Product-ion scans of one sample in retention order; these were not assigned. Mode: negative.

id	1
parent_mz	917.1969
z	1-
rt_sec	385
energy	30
ProductMz	Height
691.1375	100
591.1058	91
551.0887	89
671.1258	84
611.1105	67
116.9290	61
571.0992	58
467.0535	40
531.0903	40
651.1194	38
631.1162	32
103.0406	32
487.0570	31
425.0398	30
445.0508	28
447.0401	23
465.0560	20
711.1479	20
427.0326	19
511.0791	18
507.0685	18
825.3055	17
$$$$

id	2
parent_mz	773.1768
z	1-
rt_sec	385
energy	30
ProductMz	Height
281.2491	100
507.1019	48
527.1071	34
487.0953	34
467.0903	33
447.0830	31
567.1202	29
283.2638	29
427.0757	25
587.1262	25
116.9291	22
547.1127	21
407.0678	17
282.2529	15
196.8961	13
168.0436	13
387.0635	11
309.2812	9
641.0025	8
178.8849	7
607.1382	5
347.0492	4
$$$$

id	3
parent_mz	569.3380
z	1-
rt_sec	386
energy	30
ProductMz	Height
391.2350	100
392.2362	11
523.3348	4
$$$$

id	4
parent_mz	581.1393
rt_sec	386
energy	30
ProductMz	Height
116.9292	100
370.0872	62
295.2623	60
442.4387	60
180.8650	59
180.0569	55
$$$$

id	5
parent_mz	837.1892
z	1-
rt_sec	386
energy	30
ProductMz	Height
551.1086	100
531.1027	87
511.0960	77
631.1343	69
571.1158	68
491.0895	66
611.1274	52
471.0810	48
591.1229	41
451.0760	38
431.0693	27
651.1421	21
411.0627	16
391.0564	10
786.6608	10
283.2649	9
632.1414	9
116.9292	9
532.1040	9
552.1132	8
612.1360	7
512.1009	6
$$$$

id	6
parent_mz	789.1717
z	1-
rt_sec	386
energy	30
ProductMz	Height
283.2665	100
116.9294	66
279.2344	59
152.9970	58
281.2508	56
503.0933	27
282.2504	25
583.1185	25
437.2651	25
431.1935	24
563.1053	23
419.2570	23
$$$$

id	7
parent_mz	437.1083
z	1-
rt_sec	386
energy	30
ProductMz	Height
269.0346	100
152.9972	32
391.2355	24
419.2572	23
283.2651	19
365.6730	10
270.0357	9
401.1354	7
84.0707	5
$$$$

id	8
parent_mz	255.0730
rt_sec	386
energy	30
ProductMz	Height
57.4480	100
137.2158	92
147.7551	90
251.0915	88
188.6289	87
135.2203	84
112.0880	79
$$$$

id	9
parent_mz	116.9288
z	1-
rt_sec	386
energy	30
ProductMz	Height
116.9289	100
99.9261	2
$$$$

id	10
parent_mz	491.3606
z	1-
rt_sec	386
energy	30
ProductMz	Height
433.2643	100
434.2664	14
491.3596	3
$$$$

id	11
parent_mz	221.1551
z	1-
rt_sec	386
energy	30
ProductMz	Height
221.1552	100
65.0529	1
$$$$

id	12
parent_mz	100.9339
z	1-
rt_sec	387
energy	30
ProductMz	Height
100.9339	100
73.0297	1
$$$$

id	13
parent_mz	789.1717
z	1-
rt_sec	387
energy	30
ProductMz	Height
281.2497	100
116.9292	87
255.2331	82
283.2662	72
152.9963	52
284.2699	35
196.8951	35
593.3488	31
$$$$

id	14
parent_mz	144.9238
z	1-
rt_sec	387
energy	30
ProductMz	Height
100.9340	100
141.3362	3
48.8110	3
85.3010	3
$$$$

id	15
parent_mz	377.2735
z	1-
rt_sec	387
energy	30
ProductMz	Height
247.1493	100
75.5161	99
83.7580	98
88.1033	95
83.2212	95
$$$$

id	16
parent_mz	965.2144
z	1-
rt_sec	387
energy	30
ProductMz	Height
619.1150	100
599.1077	94
579.1020	88
559.0933	75
639.1253	64
719.1490	62
539.0893	55
659.1315	51
519.0853	43
739.1513	43
699.1343	42
679.1338	38
499.0728	33
459.0663	18
479.0690	18
580.1042	14
720.1492	14
740.1542	13
759.1559	11
600.1111	11
500.0774	9
560.0986	9
$$$$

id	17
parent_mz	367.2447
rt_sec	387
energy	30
ProductMz	Height
73.5941	100
52.4635	91
160.6697	90
72.8040	88
124.7390	88
52.0076	88
75.6715	87
58.7986	87
60.7860	86
230.1371	83
99.3024	82
$$$$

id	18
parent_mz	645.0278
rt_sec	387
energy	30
ProductMz	Height
512.1740	100
627.5223	98
399.0834	69
419.0888	47
459.1028	47
359.0686	42
511.1667	39
353.1111	36
$$$$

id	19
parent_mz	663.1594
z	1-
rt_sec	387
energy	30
ProductMz	Height
424.3565	100
406.3448	95
130.0878	43
512.1734	40
323.2686	37
513.1715	33
425.2787	31
367.2968	28
241.2175	28
511.1663	25
227.2045	21
477.1125	21
282.2575	18
386.1632	18
243.1734	16
397.0844	15
184.2018	14
240.7290	14
$$$$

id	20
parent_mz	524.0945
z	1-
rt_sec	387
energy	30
ProductMz	Height
391.2354	100
61.9885	51
392.2377	32
469.2129	5
391.9690	4
505.3177	4
$$$$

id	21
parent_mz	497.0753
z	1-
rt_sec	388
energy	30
ProductMz	Height
461.0983	100
110.0286	13
271.0342	13
$$$$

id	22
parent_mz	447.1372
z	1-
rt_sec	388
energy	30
ProductMz	Height
269.0346	100
270.0359	12
225.0073	3
52.0395	3
$$$$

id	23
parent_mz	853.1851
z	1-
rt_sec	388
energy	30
ProductMz	Height
303.2335	100
283.2647	56
134.8949	21
289.4006	13
127.7215	13
$$$$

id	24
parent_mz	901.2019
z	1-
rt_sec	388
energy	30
ProductMz	Height
595.1143	100
555.1024	91
575.1087	87
615.1216	78
675.1393	67
515.0876	66
535.0957	65
495.0822	53
635.1275	48
695.1493	42
655.1348	40
475.0750	38
735.5233	36
864.5812	34
455.0695	30
863.5759	28
734.5258	21
576.1106	14
865.5834	13
435.0623	12
676.1432	12
525.3763	11
$$$$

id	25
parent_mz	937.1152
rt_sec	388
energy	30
ProductMz	Height
100.9340	100
144.9238	20
116.9289	9
711.1573	9
611.1288	8
468.0885	7
250.8289	7
706.2036	7
230.9769	6
$$$$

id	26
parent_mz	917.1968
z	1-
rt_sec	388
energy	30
ProductMz	Height
116.9289	100
671.1310	15
691.1340	14
591.1027	12
571.0998	11
117.9290	10
531.0862	9
672.1336	9
592.1046	9
611.1115	8
551.0859	8
572.0977	8
103.0398	8
281.2497	8
467.0536	7
786.3381	7
651.1295	7
532.0857	6
552.0931	6
692.1367	6
487.0588	6
447.0398	6
$$$$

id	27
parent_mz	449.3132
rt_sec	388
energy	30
ProductMz	Height
271.0327	100
371.0595	30
105.8547	26
$$$$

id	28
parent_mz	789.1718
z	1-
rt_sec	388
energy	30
ProductMz	Height
281.2494	100
116.9288	85
255.2324	67
283.2639	47
503.0865	34
278.8404	32
431.1934	28
524.1011	25
320.3704	24
106.0107	24
146.9937	21
$$$$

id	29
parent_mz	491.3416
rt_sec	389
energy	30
ProductMz	Height
433.2643	100
434.2663	13
$$$$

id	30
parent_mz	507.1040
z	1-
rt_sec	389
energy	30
ProductMz	Height
461.0988	100
462.0993	17
329.0031	7
461.0157	4
347.0128	3
$$$$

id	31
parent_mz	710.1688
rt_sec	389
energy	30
ProductMz	Height
424.3551	100
663.5076	41
406.3447	37
664.5126	24
425.3606	22
425.2790	14
130.0877	10
323.2726	10
541.2565	6
243.1734	6
116.9293	5
407.3500	5
454.3600	4
181.0984	4
198.1240	4
140.0724	4
524.1166	3
$$$$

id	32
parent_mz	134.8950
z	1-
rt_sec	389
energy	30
ProductMz	Height
134.8951	100
134.8684	3
134.9223	1
134.9394	1
134.9163	1
$$$$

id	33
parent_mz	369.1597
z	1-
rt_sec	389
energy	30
ProductMz	Height
168.9901	100
323.1521	85
355.0552	69
93.1208	68
132.9007	65
$$$$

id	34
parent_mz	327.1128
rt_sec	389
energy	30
ProductMz	Height
281.2865	100
59.0141	89
199.0566	34
$$$$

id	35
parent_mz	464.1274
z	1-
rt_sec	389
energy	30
ProductMz	Height
405.2330	100
61.9885	70
406.2334	39
420.2471	10
419.2574	10
$$$$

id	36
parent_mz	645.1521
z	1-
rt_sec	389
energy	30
ProductMz	Height
627.5227	100
512.1702	74
399.0814	50
513.1682	49
419.0895	37
511.1708	31
255.2349	28
479.1116	26
359.0710	24
379.0768	21
339.0626	21
439.0983	16
459.1021	15
152.9958	13
466.2793	10
116.9288	10
319.0555	8
299.0495	8
607.2701	6
239.2027	6
226.1309	6
241.2187	6
$$$$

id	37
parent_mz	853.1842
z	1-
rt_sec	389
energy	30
ProductMz	Height
303.2353	100
283.2650	50
134.8953	27
547.0856	21
588.1126	19
168.0408	17
563.2112	15
$$$$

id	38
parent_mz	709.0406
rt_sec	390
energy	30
ProductMz	Height
424.3556	100
663.5089	71
406.3443	39
425.2783	15
523.1157	15
388.9689	13
403.0748	12
130.0884	12
463.0979	11
443.0894	11
483.1041	10
541.2535	10
389.9685	10
423.0813	10
274.8811	10
454.3644	9
390.9675	9
383.0675	8
503.1070	7
161.7971	6
558.2492	5
186.9418	5
$$$$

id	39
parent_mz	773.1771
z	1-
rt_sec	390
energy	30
ProductMz	Height
281.2492	100
283.2648	29
487.0962	26
507.1016	25
116.9289	23
196.8951	22
467.0899	21
527.1082	21
567.1221	20
587.1300	16
282.2527	15
447.0829	15
640.9990	13
427.0739	13
547.1185	12
309.2798	11
407.0729	9
168.0439	7
387.0614	7
367.0578	5
178.8851	5
641.9985	4
$$$$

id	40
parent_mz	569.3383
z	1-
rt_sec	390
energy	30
ProductMz	Height
391.2350	100
392.2371	12
523.3331	3
$$$$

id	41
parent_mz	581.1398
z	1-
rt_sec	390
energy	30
ProductMz	Height
116.9288	100
535.1416	97
534.1368	91
348.7564	79
$$$$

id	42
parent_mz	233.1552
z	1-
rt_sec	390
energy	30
ProductMz	Height
233.1552	100
232.9215	1
$$$$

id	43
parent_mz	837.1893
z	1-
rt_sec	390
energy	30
ProductMz	Height
531.1027	100
551.1092	94
511.0953	86
571.1150	69
491.0891	66
631.1344	58
611.1277	52
471.0825	44
591.1209	44
451.0752	38
651.1394	26
431.0679	22
411.0646	14
283.2643	13
786.6663	13
552.1140	10
284.2667	9
116.9289	9
391.0537	8
532.1115	7
632.1359	7
531.2000	7
$$$$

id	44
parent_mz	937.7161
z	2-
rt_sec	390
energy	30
ProductMz	Height
1541.7880	100
711.1590	98
205.4176	80
$$$$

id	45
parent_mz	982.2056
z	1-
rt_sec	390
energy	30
ProductMz	Height
650.3868	100
741.8850	97
729.5718	92
437.3519	92
$$$$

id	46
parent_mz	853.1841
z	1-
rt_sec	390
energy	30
ProductMz	Height
303.2337	100
283.2652	49
134.8952	17
587.1088	17
527.0881	17
567.1021	17
568.1030	17
547.0992	15
401.0418	15
196.8956	14
627.1230	14
548.1019	13
647.1284	13
441.0537	12
588.1150	12
607.1162	11
628.1284	11
103.0405	11
421.0479	10
648.1337	10
381.0352	10
116.9290	9
$$$$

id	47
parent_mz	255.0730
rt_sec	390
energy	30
ProductMz	Height
166.0311	100
104.1263	94
$$$$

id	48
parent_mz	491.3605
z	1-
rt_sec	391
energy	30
ProductMz	Height
433.2642	100
434.2653	13
$$$$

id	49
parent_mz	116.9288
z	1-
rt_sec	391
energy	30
ProductMz	Height
116.9289	100
99.9260	2
$$$$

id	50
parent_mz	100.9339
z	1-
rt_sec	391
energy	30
ProductMz	Height
100.9339	100
73.0297	1
59.0140	1
$$$$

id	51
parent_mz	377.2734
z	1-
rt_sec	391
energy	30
ProductMz	Height
332.6671	100
93.2720	96
97.0002	94
132.7626	91
56.6299	86
338.0623	83
93.5807	82
56.6152	80
$$$$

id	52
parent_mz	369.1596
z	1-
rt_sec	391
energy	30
ProductMz	Height
323.3337	100
223.0290	83
332.8887	70
221.0482	63
$$$$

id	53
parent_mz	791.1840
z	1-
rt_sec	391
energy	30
ProductMz	Height
281.2498	100
255.2341	67
116.9291	59
565.1262	56
585.1295	49
465.0892	44
485.0916	41
283.2654	38
282.2517	34
136.0213	32
253.2204	30
482.0499	30
134.8966	29
$$$$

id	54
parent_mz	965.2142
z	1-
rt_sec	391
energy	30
ProductMz	Height
619.1146	100
599.1083	93
639.1210	92
579.1016	80
659.1273	79
559.0947	60
679.1326	59
539.0887	48
699.1419	47
719.1481	45
739.1531	43
519.0817	41
499.0751	31
479.0693	21
600.1121	17
759.1573	17
459.0583	12
620.1184	12
560.0974	12
640.1215	12
660.1293	11
680.1371	10
$$$$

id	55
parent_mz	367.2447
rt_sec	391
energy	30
ProductMz	Height
107.7283	100
232.4518	99
248.7437	96
52.7787	96
$$$$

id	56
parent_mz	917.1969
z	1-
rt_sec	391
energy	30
ProductMz	Height
116.9291	100
611.1085	48
591.1072	41
691.1328	34
552.0869	32
507.0646	28
571.1035	27
632.1163	27
631.1158	26
592.1131	25
572.0999	23
692.1417	23
485.0573	23
672.1288	22
125.0695	21
453.6828	20
553.1260	17
$$$$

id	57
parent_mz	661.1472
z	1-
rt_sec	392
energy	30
ProductMz	Height
511.1701	100
255.2349	30
241.2181	22
529.1812	15
312.3493	12
140.8433	10
$$$$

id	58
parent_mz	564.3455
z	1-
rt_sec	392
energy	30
ProductMz	Height
564.3455	100
175.1174	5
115.1162	3
334.3608	3
79.0485	3
$$$$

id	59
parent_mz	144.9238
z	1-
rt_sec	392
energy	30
ProductMz	Height
100.9339	100
99.0718	5
42.4117	5
51.2939	5
87.7042	4
$$$$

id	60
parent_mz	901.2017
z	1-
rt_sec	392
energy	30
ProductMz	Height
595.1144	100
575.1086	97
555.1025	96
615.1210	89
535.0950	75
515.0891	68
675.1400	65
655.1333	62
635.1278	52
495.0814	51
695.1475	45
475.0732	34
455.0682	19
116.9292	18
576.1115	13
435.0627	12
616.1267	11
596.1201	11
556.1072	9
715.1508	9
636.1322	7
536.1047	6
$$$$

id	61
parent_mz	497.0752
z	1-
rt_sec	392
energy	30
ProductMz	Height
461.1001	100
254.2305	39
88.1180	34
282.3333	33
179.8912	31
$$$$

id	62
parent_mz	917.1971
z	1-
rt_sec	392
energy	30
ProductMz	Height
116.9293	100
611.1122	75
591.0972	59
571.0990	53
651.1195	40
585.0948	39
551.0923	38
425.0443	37
465.0520	35
631.1241	34
445.0471	33
612.1141	33
531.0889	28
572.0985	28
465.4840	26
643.5930	26
552.0945	25
692.1349	24
671.1418	23
97.9816	23
466.0558	22
289.6841	22
$$$$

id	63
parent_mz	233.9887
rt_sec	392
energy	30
ProductMz	Height
233.9889	100
179.9962	1
86.9145	1
166.1133	1
198.0125	1
53.9296	1
57.0462	1
78.0267	1
$$$$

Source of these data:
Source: Staphylococcus xylosus
Instrument: Thermo Orbitrap Exploris 120
Preparation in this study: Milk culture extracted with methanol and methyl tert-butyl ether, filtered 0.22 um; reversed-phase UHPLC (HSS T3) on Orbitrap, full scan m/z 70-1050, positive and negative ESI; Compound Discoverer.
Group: psychrophile
Treatment: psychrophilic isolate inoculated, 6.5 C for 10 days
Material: sterilized milk culture
Method: negative ion mode
Strain: isolate E63
Data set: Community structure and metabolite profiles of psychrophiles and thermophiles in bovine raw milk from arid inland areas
